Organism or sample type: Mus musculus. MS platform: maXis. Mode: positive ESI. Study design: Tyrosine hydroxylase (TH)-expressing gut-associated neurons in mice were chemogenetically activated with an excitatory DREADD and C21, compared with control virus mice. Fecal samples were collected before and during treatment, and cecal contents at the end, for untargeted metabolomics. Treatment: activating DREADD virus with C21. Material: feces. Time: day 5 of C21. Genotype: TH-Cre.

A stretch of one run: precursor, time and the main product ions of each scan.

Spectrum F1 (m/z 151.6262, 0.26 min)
135.0282  100; 110.0328  69; 84.0792  50; 114.1261  17; 58.0650  15; 108.0417  12; 109.0499  12; 95.0589  12; 134.0586  10; 98.9732  10;
68.9794  10; 150.0754  9; 136.0119  9; 74.0581  9

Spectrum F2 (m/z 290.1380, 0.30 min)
146.0907  100; 144.0621  29; 272.1231  24; 84.0797  20; 128.0793  17; 87.0412  16; 182.0861  16; 110.0693  13; 212.0994  13; 130.0864  13;
175.0877  12; 230.1077  11; 126.0551  11; 186.0855  10

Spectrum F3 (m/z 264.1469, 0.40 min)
200.1262  100; 182.1157  38; 152.0548  21; 228.1203  21; 131.0554  16; 165.0996  15; 235.1426  12; 135.0907  11; 246.1321  11; 128.1054  11;
84.0788  10; 86.0941  10; 144.0640  10; 87.0305  9

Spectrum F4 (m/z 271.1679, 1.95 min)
271.1644  100; 136.0734  15; 126.0912  10; 130.9993  10; 98.0970  9; 84.9583  8; 94.0656  7; 158.9274  5; 84.0787  5; 154.0832  4;
149.0120  4; 171.1126  4; 177.0022  4; 107.0491  4

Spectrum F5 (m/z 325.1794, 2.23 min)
207.1104  100; 189.0986  17; 101.0584  10; 82.0647  6; 112.0761  6; 234.9331  5; 225.1203  5

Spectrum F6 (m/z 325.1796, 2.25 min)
207.1113  100; 325.1750  58; 101.0598  11; 225.1246  11; 189.0999  8; 107.0566  8; 208.1124  7; 163.0868  5; 83.0492  5

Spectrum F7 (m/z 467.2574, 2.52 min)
362.2074  100; 425.2380  54; 423.2579  52; 318.2195  30; 252.1654  25; 191.1153  21; 363.2127  20; 380.2204  16; 319.2148  16; 130.0825  15;
110.0952  15; 421.2447  14; 320.1878  14; 426.2403  13

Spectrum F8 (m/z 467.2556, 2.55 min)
467.2502  100; 362.2070  21; 425.2383  13; 423.2609  9; 318.2170  7; 191.1169  6; 363.2164  6; 380.2204  4; 379.2737  4; 320.1938  3;
381.2478  3; 84.0826  3; 424.2641  3; 201.1202  3

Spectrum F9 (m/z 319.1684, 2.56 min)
319.1640  100; 219.1120  62; 119.0588  15; 220.1138  9; 266.0303  3

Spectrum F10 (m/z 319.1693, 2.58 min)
219.1111  100; 119.0579  20; 220.1150  10; 101.0580  10; 84.0771  8; 120.0789  4

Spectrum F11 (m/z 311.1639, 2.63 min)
193.0947  100; 211.1053  80; 112.0378  59; 209.1258  32; 101.0595  28; 293.1499  28; 309.1775  27; 136.0371  23; 111.0534  21; 149.0718  20;
255.0528  16; 194.1168  13; 175.0856  12; 260.9330  12

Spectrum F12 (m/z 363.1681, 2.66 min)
305.1579  100; 306.1576  30; 302.8813  11

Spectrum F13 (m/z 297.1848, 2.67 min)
180.0999  100; 80.0478  12; 181.1005  9; 84.0813  6; 232.9264  6; 101.0568  6; 214.9169  5; 158.9274  5; 120.0779  5; 279.1678  5;
83.0482  4; 250.9401  4; 149.0092  4

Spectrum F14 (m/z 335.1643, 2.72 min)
235.1056  100; 135.0530  14; 236.1074  12; 101.0583  6; 276.8895  4; 330.9170  4; 189.0983  4

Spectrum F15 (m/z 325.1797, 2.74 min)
225.1214  100; 207.1111  81; 307.1634  27; 126.0529  20; 125.0695  13; 226.1248  13; 101.0572  11; 208.1143  10; 124.0612  8; 163.0843  7;
189.1008  5; 308.1712  5

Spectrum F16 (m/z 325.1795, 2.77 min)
325.1747  100; 225.1218  33; 207.1106  24; 126.0535  13; 226.1260  8; 307.1630  7; 101.0574  4; 125.0679  3; 208.1150  3; 308.1646  2;
163.0832  2; 124.0601  2; 244.9174  2; 84.0789  1

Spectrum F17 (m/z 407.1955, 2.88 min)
349.1812  100; 156.0737  16; 101.0659  14; 84.0784  12; 127.0912  11; 264.1209  10; 150.0902  10; 280.1288  9; 283.1382  9

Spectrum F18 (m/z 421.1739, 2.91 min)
363.1623  100; 364.1636  13; 84.0815  13; 305.1537  13; 160.0930  12; 251.0835  11; 331.2164  8; 387.1792  8; 255.1113  7

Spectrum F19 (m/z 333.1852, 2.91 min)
333.1807  100; 233.1262  58; 84.0798  14; 234.1277  13; 107.0486  6; 116.0696  6; 133.0771  5; 285.1418  5; 189.1308  5; 211.0013  5;
286.0875  4; 127.0356  4; 130.0625  4

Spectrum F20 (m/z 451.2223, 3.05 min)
393.2087  100; 110.0702  37; 129.1016  35; 127.0360  34; 84.0430  33

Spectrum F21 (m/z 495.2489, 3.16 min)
495.2421  100; 437.2326  23; 438.2366  7; 84.0801  5; 150.0600  5; 265.0986  4; 345.1540  4; 210.1260  4; 159.0894  4; 428.3569  4

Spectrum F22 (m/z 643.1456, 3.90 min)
333.0623  100; 334.0645  21; 542.2525  6

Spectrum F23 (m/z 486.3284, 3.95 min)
486.3215  100; 196.1053  14; 484.2997  9; 468.3090  7; 178.0931  5; 147.1148  5; 469.3101  4; 156.0772  4; 289.1825  3; 145.0997  3;
231.1357  3; 166.0892  3; 170.1033  2; 201.1244  2

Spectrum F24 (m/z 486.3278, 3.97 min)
196.1046  100; 243.0878  66; 440.3157  58; 378.1464  56; 173.1321  52; 199.1449  50; 468.3127  49; 393.2801  40; 159.1178  40; 359.1936  39;
161.1300  39; 121.0642  38; 175.1424  37; 180.0628  36

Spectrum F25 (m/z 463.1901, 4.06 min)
463.1839  100; 460.3426  11; 461.2505  10; 140.0792  5; 461.3469  4; 119.0839  4; 151.0063  4; 74.0604  4

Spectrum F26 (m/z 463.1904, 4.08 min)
370.8844  100; 152.0574  75; 448.1554  63; 149.0096  55; 221.1279  43; 236.1442  43

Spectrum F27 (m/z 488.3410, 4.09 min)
488.3361  100; 173.1291  10; 185.1291  9; 175.1480  8; 171.1150  8; 486.2531  7; 189.1607  7; 133.0991  6; 135.1125  6; 486.3218  5;
172.0751  5; 111.0807  5; 297.1773  5; 201.1594  5

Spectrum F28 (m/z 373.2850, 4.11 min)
355.2693  100; 224.1750  79; 98.0718  32; 150.1278  32; 130.1218  30; 110.0705  30; 259.2083  27; 128.0783  26; 269.1956  26; 149.0124  24;
167.1538  23; 271.9308  21; 100.9681  20; 247.9317  19

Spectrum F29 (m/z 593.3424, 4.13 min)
344.1715  100; 343.1643  79; 468.2493  23; 345.1754  21; 469.2544  17; 591.3174  8; 470.2602  5

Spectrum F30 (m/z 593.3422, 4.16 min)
343.1649  100; 344.1720  93; 593.3334  33; 345.1753  27; 468.2472  18; 591.3172  15; 469.2555  14; 470.2623  11; 467.2390  5

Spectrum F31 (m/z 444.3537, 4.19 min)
444.3472  100; 426.3342  12; 173.1311  11; 133.1017  10; 161.1314  8; 107.0850  7; 119.0886  6; 187.1479  6; 171.1141  5; 159.1171  5;
427.3699  5; 91.0522  5; 84.0791  4; 100.0774  4

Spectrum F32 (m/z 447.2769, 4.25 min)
445.2628  100; 404.2942  61; 444.3430  55; 123.0817  46; 110.0708  41; 151.1130  33; 154.9980  33

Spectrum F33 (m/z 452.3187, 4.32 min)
110.0694  100; 406.3048  68; 156.0761  60; 407.3097  25; 112.0853  15; 434.3010  13; 408.3214  12; 157.0774  11; 111.0748  10; 201.1622  10;
392.2485  9; 302.1106  9

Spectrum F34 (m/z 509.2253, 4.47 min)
411.2490  100; 429.2617  41; 412.2528  32; 430.2631  10; 413.2556  5; 95.0844  4

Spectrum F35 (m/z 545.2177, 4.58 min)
543.3277  100; 527.1966  48; 429.2302  37; 411.2154  31; 447.2410  23; 429.2957  22; 528.2007  20; 509.1837  19; 393.2104  17; 355.2575  16;
545.2103  14; 430.2297  12; 448.2439  10; 411.2884  9

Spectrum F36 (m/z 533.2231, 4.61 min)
142.9367  100; 413.2661  15; 533.2220  15; 417.2375  11; 435.2462  10; 418.2386  5; 160.9457  5; 355.2599  4; 414.2820  4; 436.2506  4

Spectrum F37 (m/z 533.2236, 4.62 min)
142.9369  100; 417.2362  15; 533.2190  13; 413.2653  12; 435.2489  12; 415.3196  5

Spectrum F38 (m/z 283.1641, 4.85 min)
215.1170  100; 224.1217  87; 206.1111  75; 197.1080  48; 233.1264  27; 107.0841  25; 159.1142  24; 187.1039  22; 196.1088  20; 119.0846  17;
131.0841  14; 93.0705  14; 200.1155  14; 172.0802  14

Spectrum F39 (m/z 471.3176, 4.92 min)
187.1471  100; 175.1467  80; 173.1310  64; 163.1465  62; 159.1158  50; 407.2942  47; 121.0992  46; 161.1297  43; 199.1454  40; 425.3037  38;
147.1157  36; 189.1618  36; 145.1006  33; 133.0987  32

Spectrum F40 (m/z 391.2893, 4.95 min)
355.2620  100; 159.1149  84; 389.2488  52; 147.1150  29; 133.0995  25; 105.0687  24; 356.2663  23; 199.1468  23; 173.1305  22; 161.1306  21;
337.2503  21; 145.1001  19; 135.1156  19; 373.2719  18

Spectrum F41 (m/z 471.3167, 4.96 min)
431.2780  100; 447.2405  53; 175.1473  30; 187.1456  29; 432.2761  29; 429.2331  28; 355.2613  25; 448.2432  23; 173.1301  22; 159.1162  21;
163.1470  21; 133.0998  18; 161.1305  16; 107.0835  14

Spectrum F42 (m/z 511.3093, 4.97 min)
511.3040  100; 447.2425  17; 465.2494  11; 483.2656  10; 448.2397  5; 355.2626  5; 411.2160  5; 467.2647  3; 509.2885  3; 466.2565  3;
121.1006  2; 495.2813  2; 337.2519  2; 131.0827  2

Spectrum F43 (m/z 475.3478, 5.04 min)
187.1460  100; 473.3276  89; 161.1299  74; 173.1312  70; 119.0830  62; 199.1472  54; 133.0970  50; 457.3246  50; 219.1703  42; 439.3138  42;
147.1128  41; 175.1470  40; 233.1873  39; 162.1348  37

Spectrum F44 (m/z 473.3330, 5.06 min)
159.1151  100; 397.2726  79; 161.1306  62; 455.3152  62; 173.1308  59; 199.1467  47; 119.0836  30; 133.0994  29; 171.1153  29; 187.1468  28;
437.3047  27; 175.1467  26; 456.3155  26; 157.0995  26

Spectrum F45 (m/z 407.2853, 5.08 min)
355.2621  100; 159.1148  69; 161.1314  45; 147.1151  34; 353.2474  31; 135.1132  30; 173.1317  27; 121.0996  23; 356.2656  23; 119.0834  22;
133.0984  22; 185.1310  20; 145.0992  19; 149.1308  19

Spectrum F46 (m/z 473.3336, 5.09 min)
159.1151  100; 173.1306  63; 397.2729  60; 161.1306  59; 455.3138  55; 199.1465  43; 133.1003  35; 97.0634  35; 201.1622  32; 175.1450  31;
157.1002  30; 147.1148  29; 217.1564  27; 185.1301  25

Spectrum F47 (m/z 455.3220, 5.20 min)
159.1152  100; 187.1460  50; 185.1312  37; 161.1313  35; 173.1309  35; 175.1466  33; 133.0992  28; 95.0833  27; 145.0998  25; 157.0990  25;
163.1464  24; 437.3027  24; 147.1163  23; 119.0837  23

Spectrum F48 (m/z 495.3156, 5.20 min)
465.2521  100; 173.1331  75; 447.2488  72; 453.2589  59; 159.1121  58; 161.1324  56; 483.2702  54; 245.1562  50; 464.2441  49; 175.1124  49;
149.0974  48

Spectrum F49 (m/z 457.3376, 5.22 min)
187.1461  100; 173.1311  76; 175.1471  66; 159.1151  61; 227.1770  60; 163.1465  57; 233.1519  56; 161.1305  56; 189.1621  53; 201.1625  52;
145.0994  49; 439.3205  49; 133.0994  45; 147.1151  44

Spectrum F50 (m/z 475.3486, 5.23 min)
187.1465  100; 175.1461  62; 233.1521  61; 173.1309  51; 159.1152  47; 185.1314  46; 201.1624  43; 161.1293  40; 145.0993  34; 247.1687  27;
119.0835  27; 199.1467  26; 231.1369  25; 133.0997  25

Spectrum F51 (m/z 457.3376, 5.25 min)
187.1456  100; 159.1159  72; 147.1160  68; 119.0837  59; 227.1778  54; 439.3188  53; 189.1611  51; 163.1465  51; 161.1307  51; 171.1146  47;
201.1624  45; 145.0984  44; 135.1155  44; 233.1514  42

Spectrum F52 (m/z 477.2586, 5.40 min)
449.2575  100; 431.2441  61; 450.2588  30; 413.2334  22; 432.2527  20; 396.2270  12; 451.2589  11; 395.2250  10; 429.2328  10; 147.1147  6;
467.2639  6; 186.1432  6; 414.2347  6; 447.2411  5

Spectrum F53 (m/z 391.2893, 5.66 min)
309.2569  100; 145.0997  56; 355.2630  52; 199.1466  24; 149.1309  24; 310.2608  24; 337.2522  22; 215.1788  21; 147.1154  19; 201.1623  18;
213.1626  16; 356.2667  12; 227.1779  11; 161.1303  11

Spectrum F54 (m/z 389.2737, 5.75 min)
325.2519  100; 147.1154  93; 145.0995  81; 309.2561  74; 199.1456  38; 213.1606  36; 355.2604  34; 161.1302  31; 353.2464  29; 335.2356  26;
133.0985  25; 159.1141  21; 307.2384  20; 215.1779  20

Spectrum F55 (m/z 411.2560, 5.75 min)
370.8798  100; 119.0856  78; 110.0688  74; 274.8906  68; 316.8672  67

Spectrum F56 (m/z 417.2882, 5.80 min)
119.0838  100; 135.0778  11; 120.0864  10; 107.0850  10; 355.2585  5; 136.0807  4

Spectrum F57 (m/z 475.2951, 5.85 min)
417.2805  100; 418.2833  21; 447.2431  10; 448.2492  8; 119.0789  7; 429.2195  6; 419.2947  6; 189.1628  5

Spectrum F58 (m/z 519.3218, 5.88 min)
461.3114  100; 462.3085  27; 449.2527  22; 447.2356  21; 430.2283  20; 517.3619  18; 175.0281  15; 406.8473  15

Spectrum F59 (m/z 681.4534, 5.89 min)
437.1901  100

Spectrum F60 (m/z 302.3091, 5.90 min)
302.3056  100; 284.2926  11; 106.0847  5; 88.0752  5; 84.9596  5; 70.0625  4; 149.0121  4; 102.0948  4; 218.9152  4; 270.9511  4

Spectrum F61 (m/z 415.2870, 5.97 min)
357.2776  100; 413.2349  48; 358.2805  29; 395.2240  29; 135.1153  25; 215.1767  21; 121.0985  17; 175.1470  16; 147.1147  16; 201.1619  14;
161.1313  14; 247.1690  14; 107.0840  13; 221.1523  13

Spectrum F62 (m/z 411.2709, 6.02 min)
357.2777  100; 147.1138  25; 355.2617  25; 215.1754  24; 358.2826  24; 395.2267  23; 119.0844  23; 135.1133  21; 133.0995  18; 175.1458  17;
105.0681  17; 161.1315  17; 356.2630  17; 261.1820  17

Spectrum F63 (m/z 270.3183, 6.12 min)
270.3144  100; 186.2200  31; 184.2032  4; 187.2241  3; 102.1247  2; 130.9976  1

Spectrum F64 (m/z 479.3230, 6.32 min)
405.1649  100; 369.1414  40

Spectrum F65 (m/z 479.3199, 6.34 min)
405.1635  100; 369.1430  68

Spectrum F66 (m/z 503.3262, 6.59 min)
445.3131  100; 501.3001  27; 446.3152  17; 465.3279  6

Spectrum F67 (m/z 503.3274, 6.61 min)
445.3151  100; 446.3172  41; 501.2949  26; 465.3262  25; 501.3928  15

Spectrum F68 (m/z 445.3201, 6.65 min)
419.1782  100; 437.1864  63; 159.1144  46; 107.0854  40; 365.1407  37; 121.1007  30; 337.2039  26; 420.1990  25; 175.1478  25; 189.1670  24;
201.1638  23; 231.1734  23; 133.1048  21; 135.1164  21

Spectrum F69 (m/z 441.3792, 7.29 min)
229.1928  100; 163.1467  89; 161.1305  86; 203.1779  76; 149.1305  69; 95.0838  67; 121.0993  64; 177.1611  64; 135.1149  62; 215.1778  59;
133.0993  56; 107.0837  55; 189.1628  54; 173.1305  48

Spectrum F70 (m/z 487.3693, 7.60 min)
375.1727  100; 319.1106  68; 263.0443  53; 485.3236  24; 157.0148  17

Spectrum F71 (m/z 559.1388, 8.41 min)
301.2133  100; 283.2705  58

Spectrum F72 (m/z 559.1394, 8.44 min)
357.0695  100; 220.1128  91

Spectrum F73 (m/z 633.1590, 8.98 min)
633.1512  100; 355.0717  3; 357.0649  2; 285.0119  2; 216.9236  2; 184.8879  2

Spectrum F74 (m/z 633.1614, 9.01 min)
357.0661  100; 184.8891  97; 301.0626  78; 73.0441  69; 299.0584  46; 630.0648  40; 225.0404  39; 358.0647  39; 355.0692  38

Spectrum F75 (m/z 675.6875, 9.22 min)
338.3407  100; 321.3148  29; 339.3441  27; 303.3034  15; 135.1149  8; 149.1315  8; 111.1141  5; 304.3071  5; 109.0993  5; 128.1064  4;
97.1001  4

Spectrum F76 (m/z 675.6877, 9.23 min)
338.3414  100; 339.3469  28; 321.3144  22; 303.3048  14; 149.1279  8; 111.1168  7; 142.1215  7; 95.0848  7; 191.1801  6; 114.0888  6;
322.3164  6; 304.3091  6; 135.1179  6; 97.0993  5

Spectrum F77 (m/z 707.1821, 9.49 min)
357.0674  100; 284.8180  69; 223.0598  62; 356.0688  55; 242.8471  53; 360.0233  48; 359.0265  45; 184.8872  43; 299.0603  42; 431.0845  40;
358.0687  39; 107.9657  37

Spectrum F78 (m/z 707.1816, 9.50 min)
357.0680  100; 356.0715  87; 299.0601  61; 355.0721  59; 223.0608  52; 301.0555  51; 184.8850  37; 284.8130  32; 371.0985  29; 286.0117  29;
429.0874  27; 430.0914  25; 359.0304  24; 362.0276  23

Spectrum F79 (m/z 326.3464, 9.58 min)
215.8882  100; 251.9072  94; 261.8924  85; 233.8973  79; 235.8915  73; 116.9699  64; 220.8702  47; 210.8813  44; 217.8824  41; 228.8944  41;
115.9629  38; 284.2980  36; 243.8899  33; 259.8901  28

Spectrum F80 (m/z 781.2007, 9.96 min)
355.0708  100; 356.0710  93; 357.0688  82; 223.0613  81; 359.0287  70; 299.0566  51; 285.0111  46; 284.8171  41; 371.0968  41; 225.0674  39;
80.9462  37; 372.0968  36; 358.0677  35; 225.0439  34

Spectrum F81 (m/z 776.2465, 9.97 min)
355.0678  100; 356.0682  40; 299.0607  35; 371.1023  33; 223.0633  27; 285.0085  23; 429.0846  22; 359.0280  22; 341.0181  19; 357.0653  17;
300.0581  14; 360.0284  14; 372.0977  12; 281.0511  11

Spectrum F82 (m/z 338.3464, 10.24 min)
97.0992  100; 135.1142  98; 83.0849  90; 93.0676  66; 114.0891  59; 121.0985  54; 109.1001  54; 338.3420  51; 95.0846  49; 97.0635  48;
107.0837  45; 81.0685  42; 321.3145  42; 163.1477  42

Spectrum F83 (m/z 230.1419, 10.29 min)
148.0845  100; 230.1381  75; 119.9723  11; 107.0584  11; 118.9659  10; 120.9640  9; 95.0835  8; 150.0653  7; 80.0494  6; 67.0526  5;
131.0665  5

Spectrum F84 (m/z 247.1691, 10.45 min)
124.0850  100; 148.0849  25; 118.9639  12; 125.0885  9; 212.8770  9; 230.8848  8; 232.8869  7; 211.8883  7; 165.1102  5; 135.9668  5;
166.1205  5; 181.9740  5; 66.0321  4; 194.8659  4

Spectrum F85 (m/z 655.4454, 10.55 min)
460.2944  100; 461.2979  40; 445.2701  31; 446.2747  9; 462.3116  4

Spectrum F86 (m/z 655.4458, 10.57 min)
460.2940  100; 461.2965  27; 445.2713  18; 462.2998  7; 446.2769  7; 323.1453  5; 653.3538  5; 443.2919  5; 329.1611  5; 115.9599  5;
205.0873  4

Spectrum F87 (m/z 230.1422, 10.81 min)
148.0845  100; 107.0588  23; 118.9647  19; 129.9673  8; 119.9722  8; 128.9595  7; 150.0655  6; 149.0858  5; 95.0845  4

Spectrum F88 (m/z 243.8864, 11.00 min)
124.0850  100; 133.9731  44; 148.0860  21; 143.9690  14; 228.8935  12; 116.9695  11; 115.9634  10; 135.9689  9; 107.0623  7; 117.9769  6;
83.0578  6; 114.9528  5; 117.9585  5; 102.9462  5

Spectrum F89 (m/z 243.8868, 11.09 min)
124.0855  100; 133.9722  29; 148.0850  26; 143.9670  25; 83.0588  13; 115.9608  11; 192.8700  9; 117.9775  8; 135.9692  8; 107.0601  8;
202.8673  7; 210.8792  7; 134.9771  7; 220.8733  6

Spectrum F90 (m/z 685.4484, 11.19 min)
685.4364  100

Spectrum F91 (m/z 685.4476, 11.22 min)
685.4365  100
